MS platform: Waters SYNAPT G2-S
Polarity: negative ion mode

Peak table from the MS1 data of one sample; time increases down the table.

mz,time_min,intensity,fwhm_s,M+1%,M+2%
434.904,1.32,3.2e2,13,-,-
670.799,1.32,2.9e2,11,-,-
431.837,1.32,2.1e2,32,-,-
190.928,1.33,5.3e2,34,-,-
502.893,1.33,2.7e2,19,-,-
236.870,1.33,2.2e2,10,-,-
533.831,1.33,2.1e2,15,-,-
626.776,1.35,2.4e2,10,-,-
322.862,1.37,3.6e2,9,-,-
407.852,1.37,3.4e2,16,-,-
670.816,1.37,3.2e2,23,-,-
558.792,1.37,2.6e2,45,-,-
195.906,1.39,3.8e2,12,-,-
660.857,1.39,3.5e2,13,-,-
497.819,1.39,2.9e2,24,-,-
618.827,1.39,2.8e2,28,-,-
778.714,1.39,2.4e2,10,-,-
466.854,1.40,7.6e2,56,-,-
489.800,1.40,3.7e2,16,-,-
722.824,1.40,2.6e2,9,-,-
290.887,1.42,3.6e2,10,-,-
754.800,1.42,2.2e2,15,-,-
149.987,1.44,9.1e2,8,-,-
264.015,1.44,3.4e2,8,-,-
256.909,1.44,2.4e2,13,-,-
248.899,1.45,3.0e2,17,-,-
104.954,1.45,2.2e2,28,-,-
718.753,1.47,3.6e2,28,-,-
317.880,1.47,3.3e2,26,-,-
390.888,1.47,3.3e2,10,-,-
170.945,1.47,2.6e2,13,-,-
272.882,1.50,9.1e2,89,-,-
398.899,1.50,2.8e2,15,-,-
596.850,1.50,2.5e2,7,-,-
408.854,1.52,2.7e2,32,-,-
492.808,1.52,2.5e2,36,-,-
435.854,1.53,4.6e2,35,-,-
242.873,1.53,2.7e2,23,-,-
423.813,1.53,2.5e2,17,-,-
465.846,1.53,2.3e2,55,-,-
